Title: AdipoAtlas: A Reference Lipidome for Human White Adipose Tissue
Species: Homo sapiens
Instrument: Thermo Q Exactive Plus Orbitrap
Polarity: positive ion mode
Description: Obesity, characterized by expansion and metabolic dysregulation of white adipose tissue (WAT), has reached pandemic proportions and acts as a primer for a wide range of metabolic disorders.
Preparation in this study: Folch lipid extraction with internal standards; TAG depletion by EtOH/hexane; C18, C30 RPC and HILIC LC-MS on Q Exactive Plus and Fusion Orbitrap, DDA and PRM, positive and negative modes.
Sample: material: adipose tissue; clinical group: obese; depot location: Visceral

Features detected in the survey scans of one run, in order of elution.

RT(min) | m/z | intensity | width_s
0.69 | 358.259 | 1.8e6 | 9
0.69 | 244.191 | 1.8e6 | 11
0.69 | 155.107 | 1.7e6 | 12
0.69 | 181.122 | 1.7e6 | 9
0.69 | 229.144 | 1.7e6 | 7
0.69 | 237.149 | 1.7e6 | 7
0.69 | 223.169 | 1.6e6 | 9
0.69 | 370.295 | 1.6e6 | 8
0.69 | 221.074 | 1.6e6 | 10
0.69 | 227.212 | 1.6e6 | 9
0.69 | 325.201 | 1.5e6 | 8
0.69 | 364.342 | 1.5e6 | 8
0.69 | 197.117 | 1.4e6 | 7
0.69 | 366.373 | 1.4e6 | 8
0.69 | 251.164 | 1.4e6 | 8
0.69 | 466.338 | 1.3e6 | 7
0.69 | 510.364 | 1.3e6 | 6
0.69 | 324.217 | 1.3e6 | 8
0.69 | 354.285 | 1.2e6 | 6
0.69 | 175.148 | 1.2e6 | 8
0.69 | 388.342 | 1.2e6 | 7
0.69 | 153.091 | 1.2e6 | 7
0.69 | 322.238 | 1.2e6 | 4
0.69 | 316.248 | 1.1e6 | 6
0.69 | 255.232 | 1.1e6 | 4
0.69 | 197.154 | 1.1e6 | 8
0.69 | 610.416 | 1.0e6 | 10
0.69 | 321.243 | 9.9e5 | 7
0.69 | 193.123 | 9.8e5 | 4
0.69 | 320.316 | 9.6e5 | 3
0.70 | 510.401 | 2.6e6 | 10
0.70 | 447.278 | 2.6e6 | 8
0.70 | 155.047 | 2.4e6 | 8
0.70 | 473.265 | 2.4e6 | 6
0.70 | 408.368 | 2.2e6 | 9
0.70 | 340.349 | 2.2e6 | 8
0.70 | 592.406 | 2.1e6 | 8
0.70 | 312.326 | 2.0e6 | 8
0.70 | 309.227 | 1.8e6 | 10
0.70 | 453.167 | 1.7e6 | 4
0.70 | 333.264 | 1.6e6 | 8
0.70 | 431.247 | 1.5e6 | 9
0.70 | 408.294 | 1.4e6 | 8
0.70 | 399.272 | 1.4e6 | 6
0.70 | 322.259 | 1.4e6 | 8
0.70 | 200.128 | 1.4e6 | 6
0.70 | 451.230 | 1.4e6 | 6
0.70 | 230.175 | 1.2e6 | 9
0.70 | 867.526 | 1.2e6 | 7
0.70 | 526.362 | 1.2e6 | 13
0.70 | 296.259 | 1.1e6 | 13
0.70 | 349.295 | 1.1e6 | 4
0.71 | 522.437 | 2.5e6 | 8
0.71 | 675.676 | 2.2e6 | 7
0.71 | 240.144 | 2.1e6 | 9
0.71 | 292.285 | 1.8e6 | 8
0.71 | 180.059 | 1.7e6 | 13
0.71 | 354.337 | 1.7e6 | 9
0.71 | 151.112 | 1.6e6 | 8
0.71 | 360.238 | 1.6e6 | 10
0.71 | 227.128 | 1.5e6 | 6
0.71 | 521.336 | 1.5e6 | 6
0.71 | 239.164 | 1.4e6 | 8
0.71 | 233.211 | 1.4e6 | 7
0.71 | 399.308 | 1.3e6 | 5
0.71 | 436.400 | 1.2e6 | 4
0.71 | 245.115 | 1.1e6 | 5
0.71 | 494.405 | 1.1e6 | 4
0.71 | 335.279 | 1.1e6 | 4
0.71 | 209.190 | 1.0e6 | 4
0.72 | 252.217 | 2.7e6 | 8
0.72 | 179.092 | 2.4e6 | 8
0.72 | 289.154 | 1.5e6 | 6
0.72 | 460.254 | 1.4e6 | 9
0.72 | 385.293 | 1.3e6 | 3
0.72 | 196.118 | 1.1e6 | 6
0.72 | 444.332 | 9.9e5 | 4
0.72 | 293.196 | 9.3e5 | 3
0.73 | 352.306 | 2.4e6 | 10
0.73 | 363.311 | 1.9e6 | 9
0.73 | 306.243 | 1.6e6 | 8
0.73 | 200.201 | 1.5e6 | 7
0.73 | 251.149 | 1.3e6 | 8
0.73 | 252.189 | 1.1e6 | 5
0.73 | 254.160 | 9.1e5 | 7
0.74 | 296.243 | 1.2e6 | 7
0.74 | 411.351 | 8.1e5 | 4
0.75 | 209.074 | 1.7e6 | 10
0.75 | 244.206 | 1.1e6 | 4
0.75 | 441.788 | 1.1e6 | 5
0.75 | 165.113 | 6.1e5 | 7
0.76 | 431.379 | 2.0e6 | 9
0.76 | 488.358 | 1.4e6 | 5
0.76 | 300.199 | 1.3e6 | 6
0.76 | 272.258 | 7.4e5 | 7
0.76 | 170.118 | 6.8e5 | 10
0.76 | 286.238 | 5.5e5 | 4
0.76 | 452.395 | 2.3e6 | 11
0.76 | 244.227 | 1.2e6 | 9
0.76 | 429.319 | 9.6e5 | 3
